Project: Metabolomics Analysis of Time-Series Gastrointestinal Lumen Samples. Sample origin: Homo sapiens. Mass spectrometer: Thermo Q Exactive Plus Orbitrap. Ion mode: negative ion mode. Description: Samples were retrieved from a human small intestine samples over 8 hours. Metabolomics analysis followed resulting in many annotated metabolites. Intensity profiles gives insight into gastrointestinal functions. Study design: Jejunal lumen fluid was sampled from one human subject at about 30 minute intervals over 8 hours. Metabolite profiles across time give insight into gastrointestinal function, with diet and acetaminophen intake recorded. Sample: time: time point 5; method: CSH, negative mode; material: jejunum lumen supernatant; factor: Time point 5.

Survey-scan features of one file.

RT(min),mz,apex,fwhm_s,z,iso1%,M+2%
5.14,344.1341,4.0e5,7,-,-,-
5.14,465.3397,1.6e5,2,-,-,-
5.14,215.0812,1.5e5,4,-,-,-
5.14,173.1167,1.2e5,2,-,-,-
5.15,423.4193,5.5e5,4,1,33,-
5.15,135.0342,2.5e5,6,-,-,-
5.15,463.3443,2.5e5,3,-,-,-
5.16,232.9781,2.5e5,11,-,-,-
5.16,446.3547,1.1e5,3,-,-,-
5.17,331.2661,5.5e5,13,1,11,-
5.17,155.9454,2.3e5,16,-,-,-
5.17,828.5743,2.0e5,3,1,76,-
5.17,262.0200,2.7e5,12,-,-,-
5.17,844.5942,2.3e5,4,-,-,-
5.17,925.5926,1.1e5,2,-,-,-
5.17,405.2661,1.0e5,2,-,-,-
5.18,269.2478,1.2e5,2,-,-,-
5.19,174.9523,7.8e5,51,-,-,-
5.19,171.1012,1.4e5,9,-,-,-
5.19,211.0660,1.0e5,2,-,-,-
5.20,334.1055,1.4e5,4,-,-,-
5.20,212.9264,3.1e5,5,-,-,-
5.20,211.2258,2.9e5,4,-,-,-
5.20,508.3477,2.4e5,15,-,-,-
5.20,220.0189,2.1e5,6,-,-,-
5.20,218.9623,1.2e5,4,-,-,-
5.20,264.0156,8.9e4,11,-,-,-
5.21,208.9335,7.6e5,15,-,-,-
5.21,311.1676,2.5e5,23,-,-,-
5.21,213.0220,1.4e5,8,-,-,-
5.21,866.5897,1.4e5,5,-,-,-
5.21,336.9087,1.1e5,3,-,-,-
5.21,142.0033,6.9e4,15,-,-,-
5.22,445.2200,3.3e5,15,-,-,-
5.22,176.9478,3.2e5,15,-,-,-
5.23,268.9004,1.1e5,2,-,-,-
5.23,213.0149,7.2e4,4,-,-,-
5.24,135.0341,2.5e5,2,-,-,-
5.24,116.0238,9.5e4,5,-,-,-
5.24,215.0803,8.1e4,3,-,-,-
